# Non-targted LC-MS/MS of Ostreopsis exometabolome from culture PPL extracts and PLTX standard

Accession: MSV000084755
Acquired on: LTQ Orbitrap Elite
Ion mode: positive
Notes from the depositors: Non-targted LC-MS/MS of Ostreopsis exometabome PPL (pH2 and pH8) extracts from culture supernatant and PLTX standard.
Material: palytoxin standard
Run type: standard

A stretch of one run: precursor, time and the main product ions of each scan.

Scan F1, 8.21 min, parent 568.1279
490.114 : 100, 491.118 : 24, 508.125 : 44, 509.126 : 6

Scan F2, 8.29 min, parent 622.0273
208.929 : 5, 218.854 : 5, 393.969 : 9, 477.990 : 23, 487.043 : 5
540.005 : 100, 541.006 : 9, 558.016 : 11, 602.434 : 5, 603.278 : 20

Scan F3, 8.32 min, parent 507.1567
351.133 : 10, 387.151 : 37, 405.162 : 100, 406.162 : 18, 423.172 : 38
429.142 : 18, 447.154 : 57, 448.155 : 8, 465.164 : 40, 466.170 : 10

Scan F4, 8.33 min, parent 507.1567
254.945 : 4, 429.142 : 30, 430.148 : 8, 447.154 : 100, 448.156 : 19
465.165 : 70, 466.166 : 13, 483.170 : 5

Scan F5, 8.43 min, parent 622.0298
179.825 : 5, 287.051 : 4, 393.968 : 8, 461.061 : 5, 477.990 : 18
536.118 : 5, 540.006 : 100, 541.007 : 14, 558.011 : 10, 603.279 : 17

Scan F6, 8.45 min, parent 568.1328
490.114 : 100, 491.117 : 20, 508.124 : 38, 509.124 : 9

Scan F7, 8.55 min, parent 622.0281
192.132 : 6, 393.967 : 9, 455.985 : 9, 477.989 : 18, 517.175 : 6
540.005 : 100, 541.004 : 8, 558.014 : 17, 589.934 : 5, 603.282 : 28

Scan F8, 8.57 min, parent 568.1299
490.114 : 100, 491.115 : 23, 508.125 : 38, 509.124 : 9

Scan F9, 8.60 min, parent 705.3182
287.273 : 5, 357.147 : 100, 358.148 : 18, 371.163 : 100, 372.167 : 15
375.161 : 7, 389.179 : 5, 405.162 : 9, 623.456 : 5, 659.071 : 5

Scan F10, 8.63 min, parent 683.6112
177.782 : 5, 273.949 : 6, 357.146 : 79, 358.149 : 11, 371.162 : 100
582.832 : 6

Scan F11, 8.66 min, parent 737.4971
212.177 : 4, 328.054 : 4, 482.811 : 4, 500.660 : 4, 533.664 : 3
685.567 : 4, 696.303 : 6, 714.317 : 22, 737.500 : 100

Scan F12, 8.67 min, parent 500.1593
61.011 : 9, 94.973 : 7, 134.122 : 7, 356.430 : 7, 362.120 : 8
435.148 : 14, 459.136 : 21, 477.143 : 100, 478.146 : 13, 495.152 : 15

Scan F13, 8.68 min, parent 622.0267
306.126 : 5, 455.987 : 8, 457.978 : 6, 475.993 : 6, 477.989 : 17
540.006 : 100, 541.009 : 12, 558.019 : 18, 603.285 : 25, 604.284 : 9

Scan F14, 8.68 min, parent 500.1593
216.930 : 5, 322.859 : 5, 376.925 : 5, 394.308 : 6, 429.125 : 5
459.130 : 15, 476.147 : 8, 477.142 : 100, 478.145 : 14, 495.154 : 21

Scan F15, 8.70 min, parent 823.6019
309.341 : 6, 388.264 : 5, 537.796 : 6, 546.913 : 7, 592.428 : 6
627.421 : 15, 710.849 : 11, 746.256 : 13, 805.591 : 100, 806.596 : 44

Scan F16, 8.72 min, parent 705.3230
128.077 : 4, 183.928 : 6, 202.020 : 4, 223.165 : 4, 357.146 : 100
358.148 : 17, 371.162 : 96, 372.165 : 18, 393.079 : 4, 665.922 : 6

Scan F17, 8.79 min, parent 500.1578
435.152 : 6, 459.131 : 13, 477.142 : 100, 495.153 : 14, 500.158 : 12

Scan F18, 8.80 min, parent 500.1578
459.129 : 15, 477.142 : 100, 495.152 : 16

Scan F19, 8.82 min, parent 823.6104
494.309 : 5, 568.507 : 6, 627.421 : 13, 628.422 : 5, 805.592 : 100
806.595 : 42

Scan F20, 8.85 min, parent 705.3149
292.183 : 5, 357.146 : 97, 358.150 : 14, 371.162 : 100, 372.164 : 16
389.171 : 8, 426.272 : 4, 607.494 : 4, 679.871 : 5, 687.483 : 8

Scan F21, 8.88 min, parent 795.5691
466.281 : 6, 480.297 : 6, 554.494 : 9, 572.503 : 9, 777.561 : 100
778.563 : 35

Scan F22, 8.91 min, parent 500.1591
61.011 : 6, 435.143 : 7, 459.132 : 16, 476.144 : 5, 477.142 : 100
495.154 : 18, 500.157 : 12

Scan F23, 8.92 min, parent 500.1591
459.130 : 18, 477.143 : 100, 495.154 : 15

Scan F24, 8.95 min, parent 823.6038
494.312 : 5, 568.511 : 7, 627.420 : 17, 805.592 : 100, 806.595 : 40

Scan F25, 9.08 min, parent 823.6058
494.310 : 8, 568.506 : 8, 627.421 : 19, 628.425 : 5, 805.591 : 100
806.595 : 45

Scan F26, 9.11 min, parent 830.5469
226.799 : 5, 399.685 : 6, 445.816 : 6, 525.492 : 6, 554.397 : 6
672.526 : 6, 762.210 : 10, 813.519 : 100, 814.505 : 11

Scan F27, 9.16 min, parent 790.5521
227.200 : 63, 371.162 : 22, 387.134 : 12, 438.977 : 12, 530.456 : 41
531.454 : 13, 550.501 : 11, 568.511 : 13, 773.528 : 100, 774.523 : 26

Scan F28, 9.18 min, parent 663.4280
297.709 : 1, 463.252 : 5, 521.455 : 22, 522.458 : 8, 543.385 : 6
607.383 : 1, 609.468 : 1, 617.414 : 2, 661.425 : 3, 663.427 : 100

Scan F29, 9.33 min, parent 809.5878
257.226 : 7, 480.296 : 26, 481.299 : 7, 568.508 : 25, 569.512 : 10
586.519 : 13, 613.405 : 11, 791.577 : 100, 792.581 : 64, 793.583 : 13

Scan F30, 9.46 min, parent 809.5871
480.296 : 24, 481.298 : 6, 568.509 : 20, 569.512 : 8, 586.519 : 11
587.523 : 6, 613.405 : 9, 791.577 : 100, 792.581 : 67, 793.584 : 6

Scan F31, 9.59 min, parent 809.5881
257.226 : 5, 480.295 : 21, 481.300 : 5, 568.508 : 20, 569.511 : 7
586.519 : 10, 613.405 : 9, 773.569 : 5, 791.577 : 100, 792.580 : 63

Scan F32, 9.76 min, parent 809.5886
480.295 : 14, 568.509 : 13, 586.517 : 7, 613.404 : 5, 791.576 : 100
792.579 : 12

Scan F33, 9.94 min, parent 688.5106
503.306 : 5, 547.472 : 100, 671.493 : 36

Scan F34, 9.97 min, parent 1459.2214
1159.983 : 40, 1161.001 : 25, 1174.034 : 19, 1234.011 : 25, 1247.050 : 19
1248.056 : 100, 1249.050 : 72, 1323.072 : 20, 1336.125 : 66, 1337.123 : 72

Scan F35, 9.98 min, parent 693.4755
466.269 : 2, 674.397 : 2, 691.493 : 41, 693.474 : 100

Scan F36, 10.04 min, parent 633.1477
91.057 : 25, 186.222 : 30, 227.039 : 11, 287.009 : 10, 301.057 : 9
302.061 : 11, 399.201 : 12, 450.791 : 7, 599.058 : 7, 633.150 : 100

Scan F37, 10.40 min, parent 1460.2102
1072.916 : 25, 1160.985 : 55, 1161.985 : 28, 1235.004 : 22, 1248.057 : 21
1249.053 : 100, 1250.053 : 63, 1323.071 : 23, 1337.119 : 86, 1338.117 : 52

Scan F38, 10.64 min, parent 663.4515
327.078 : 4, 383.141 : 27, 439.203 : 70, 440.207 : 9, 495.266 : 100
496.269 : 15, 551.328 : 7

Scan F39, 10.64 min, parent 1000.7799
383.141 : 10, 439.203 : 39, 495.266 : 100, 551.328 : 18

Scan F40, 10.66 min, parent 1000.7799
495.265 : 6, 551.327 : 13, 607.389 : 35, 663.453 : 100, 998.702 : 5

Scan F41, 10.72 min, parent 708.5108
383.140 : 6, 439.203 : 31, 440.206 : 6, 495.266 : 100, 496.269 : 17
497.271 : 4, 551.328 : 21

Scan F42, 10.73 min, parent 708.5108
607.391 : 22, 663.454 : 100, 664.457 : 21, 665.460 : 9

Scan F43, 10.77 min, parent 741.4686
383.140 : 8, 439.203 : 42, 495.266 : 100, 551.330 : 17

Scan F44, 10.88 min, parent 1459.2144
1071.909 : 18, 1145.942 : 21, 1159.984 : 46, 1160.974 : 25, 1234.008 : 30
1248.051 : 100, 1249.047 : 64, 1262.112 : 20, 1336.124 : 75, 1337.121 : 72

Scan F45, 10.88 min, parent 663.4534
383.140 : 27, 439.203 : 71, 495.266 : 100, 496.269 : 5, 551.330 : 6

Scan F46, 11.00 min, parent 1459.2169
1159.986 : 42, 1174.046 : 17, 1175.033 : 17, 1233.989 : 26, 1248.051 : 100
1249.054 : 60, 1262.098 : 19, 1322.073 : 19, 1336.129 : 72, 1337.122 : 74

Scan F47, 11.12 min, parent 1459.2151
1071.917 : 21, 1146.929 : 19, 1159.985 : 49, 1160.984 : 30, 1233.999 : 25
1247.050 : 19, 1248.051 : 100, 1249.051 : 76, 1336.123 : 78, 1337.123 : 76

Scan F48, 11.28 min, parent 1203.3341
91.057 : 45, 167.055 : 80, 225.043 : 64, 227.023 : 26, 239.094 : 76
299.061 : 100, 300.062 : 36, 344.976 : 27, 359.028 : 64, 360.027 : 24

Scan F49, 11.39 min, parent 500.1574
168.970 : 8, 220.990 : 10, 397.113 : 10, 435.151 : 16, 459.128 : 24
477.142 : 100, 478.146 : 12, 481.250 : 23, 495.153 : 17, 500.161 : 22

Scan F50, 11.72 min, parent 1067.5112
371.162 : 12, 719.335 : 100, 720.338 : 37

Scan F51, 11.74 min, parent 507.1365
371.162 : 11, 439.150 : 100, 440.153 : 18

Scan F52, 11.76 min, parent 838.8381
90.976 : 13, 158.964 : 37, 226.951 : 100, 371.162 : 40, 372.165 : 14

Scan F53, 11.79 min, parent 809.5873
257.226 : 5, 480.295 : 21, 481.298 : 5, 550.499 : 6, 568.508 : 20
569.511 : 7, 586.518 : 12, 613.405 : 9, 791.576 : 100, 792.580 : 65

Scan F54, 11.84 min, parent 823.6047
494.307 : 6, 568.505 : 6, 586.517 : 4, 627.423 : 14, 628.421 : 5
804.405 : 5, 805.591 : 100, 806.409 : 11, 806.594 : 36

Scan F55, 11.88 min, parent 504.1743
105.070 : 13, 121.064 : 9, 267.949 : 6, 280.956 : 21, 298.967 : 9
312.946 : 100, 330.958 : 8, 365.087 : 8, 458.141 : 10, 463.202 : 15

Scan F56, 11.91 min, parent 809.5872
480.295 : 15, 568.508 : 12, 586.518 : 7, 613.404 : 5, 791.576 : 100
792.579 : 24

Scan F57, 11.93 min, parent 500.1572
61.011 : 7, 397.115 : 6, 434.156 : 6, 435.150 : 18, 458.139 : 7
459.131 : 37, 476.147 : 13, 477.142 : 100, 495.152 : 13, 500.158 : 24

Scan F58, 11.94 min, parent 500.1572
458.135 : 5, 459.130 : 33, 476.146 : 8, 477.142 : 100, 494.158 : 4
495.152 : 16

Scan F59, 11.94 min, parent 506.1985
146.821 : 4, 298.793 : 4, 463.202 : 19, 464.141 : 8, 464.206 : 9
465.194 : 4, 474.120 : 4, 482.160 : 100, 483.159 : 40, 501.143 : 7

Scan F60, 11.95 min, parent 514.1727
61.011 : 7, 449.167 : 8, 473.147 : 20, 490.164 : 7, 491.158 : 100
508.173 : 5, 509.171 : 17, 514.173 : 19

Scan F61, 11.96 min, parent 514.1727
473.144 : 18, 490.152 : 7, 491.157 : 100, 492.151 : 4, 509.168 : 21

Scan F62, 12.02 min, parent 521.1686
365.147 : 13, 401.166 : 72, 419.177 : 100, 420.180 : 16, 437.186 : 25
442.191 : 14, 443.161 : 11, 461.169 : 57, 462.173 : 13, 479.177 : 27

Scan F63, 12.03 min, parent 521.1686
242.958 : 4, 443.157 : 35, 444.167 : 8, 461.170 : 100, 462.173 : 26
479.180 : 40, 480.185 : 10

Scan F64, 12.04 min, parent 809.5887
480.292 : 15, 568.507 : 11, 586.515 : 7, 613.403 : 7, 791.574 : 100
792.581 : 35

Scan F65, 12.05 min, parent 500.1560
126.007 : 6, 157.886 : 6, 397.114 : 6, 419.178 : 9, 435.150 : 16
456.293 : 8, 459.128 : 35, 477.142 : 100, 495.153 : 11, 500.157 : 16

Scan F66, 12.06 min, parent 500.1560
333.677 : 5, 359.947 : 5, 420.791 : 9, 439.822 : 6, 459.130 : 34
461.744 : 6, 477.142 : 100, 478.144 : 7, 494.201 : 13, 495.153 : 13

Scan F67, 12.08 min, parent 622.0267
222.149 : 6, 275.263 : 6, 296.184 : 6, 436.239 : 6, 477.987 : 21
482.375 : 6, 540.004 : 100, 558.011 : 11

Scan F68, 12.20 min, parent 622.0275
258.849 : 5, 419.772 : 5, 455.981 : 9, 475.991 : 8, 477.984 : 17
540.006 : 100, 541.003 : 13, 555.821 : 6, 558.012 : 10, 583.469 : 5

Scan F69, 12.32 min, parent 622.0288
187.953 : 5, 222.103 : 5, 317.978 : 5, 393.970 : 6, 475.986 : 8
477.987 : 16, 523.557 : 6, 540.007 : 100, 541.005 : 10, 558.012 : 13

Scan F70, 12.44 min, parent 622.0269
173.205 : 5, 241.114 : 5, 447.187 : 6, 477.988 : 17, 510.592 : 6
515.220 : 6, 537.255 : 9, 540.005 : 100, 541.005 : 12, 558.013 : 15

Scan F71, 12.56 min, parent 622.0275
216.234 : 6, 440.379 : 5, 448.693 : 7, 455.986 : 6, 477.988 : 16
540.005 : 100, 541.010 : 8, 558.018 : 13, 576.310 : 5, 619.056 : 5

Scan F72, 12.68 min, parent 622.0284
181.006 : 6, 205.920 : 6, 281.170 : 5, 393.109 : 6, 393.970 : 6
404.942 : 6, 477.988 : 19, 540.004 : 100, 541.003 : 10, 558.013 : 13

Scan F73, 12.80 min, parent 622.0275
184.965 : 5, 226.007 : 5, 230.006 : 5, 233.146 : 5, 343.697 : 6
477.988 : 19, 540.006 : 100, 541.009 : 14, 558.012 : 11, 579.006 : 5

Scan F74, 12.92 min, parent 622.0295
215.249 : 6, 275.931 : 7, 345.745 : 6, 371.419 : 6, 373.419 : 6
477.993 : 22, 540.005 : 100, 541.008 : 15, 558.017 : 12, 570.384 : 6
